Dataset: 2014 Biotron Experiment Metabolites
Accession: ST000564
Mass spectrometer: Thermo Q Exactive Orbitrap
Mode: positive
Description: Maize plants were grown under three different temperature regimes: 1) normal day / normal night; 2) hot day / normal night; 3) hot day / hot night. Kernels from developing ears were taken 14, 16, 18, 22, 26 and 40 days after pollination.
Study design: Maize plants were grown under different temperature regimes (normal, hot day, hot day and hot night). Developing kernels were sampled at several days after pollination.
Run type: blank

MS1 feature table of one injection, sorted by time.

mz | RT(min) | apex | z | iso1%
181.9930 | 1.46 | 2.8e5 | - | -
162.9916 | 1.46 | 2.6e5 | - | -
172.0188 | 1.46 | 2.1e5 | - | -
173.9851 | 1.46 | 2.0e5 | - | -
169.0089 | 1.46 | 1.4e5 | - | -
186.0075 | 1.46 | 1.4e5 | - | -
139.0185 | 1.46 | 1.3e5 | - | -
214.9882 | 1.46 | 1.2e5 | - | -
163.0183 | 1.46 | 9.9e4 | - | -
121.0080 | 1.46 | 9.6e4 | - | -
140.0021 | 1.46 | 9.1e4 | - | -
186.0344 | 1.46 | 8.2e4 | - | -
144.9811 | 1.46 | 6.9e4 | - | -
199.0014 | 1.46 | 6.6e4 | - | -
190.9876 | 1.46 | 5.4e4 | - | -
132.9587 | 1.46 | 5.3e4 | - | -
218.9840 | 1.46 | 4.5e4 | - | -
157.9809 | 1.46 | 4.3e4 | - | -
238.0039 | 1.46 | 4.1e4 | - | -
174.6159 | 1.46 | 4.1e4 | - | -
149.0027 | 1.47 | 1.5e5 | - | -
150.9692 | 1.47 | 1.3e5 | - | -
177.9562 | 1.47 | 1.3e5 | - | -
162.0342 | 1.47 | 8.8e4 | - | -
116.9865 | 1.47 | 7.1e4 | - | -
144.0238 | 1.47 | 6.9e4 | - | -
167.9718 | 1.47 | 6.7e4 | - | -
134.9968 | 1.47 | 5.6e4 | - | -
108.0448 | 1.48 | 3.6e4 | - | -
181.0022 | 1.48 | 7.1e4 | - | -
190.0291 | 1.48 | 5.3e4 | - | -
200.9326 | 1.49 | 3.7e4 | - | -
97.9920 | 1.50 | 3.6e4 | - | -
93.0454 | 1.50 | 3.7e4 | - | -
108.0443 | 1.53 | 3.8e4 | - | -
139.0504 | 1.53 | 5.7e4 | - | -
139.0503 | 1.55 | 5.1e4 | - | -
113.0239 | 1.57 | 2.8e5 | - | -
115.0952 | 1.58 | 1.1e5 | - | -
137.0598 | 1.59 | 4.4e4 | - | -
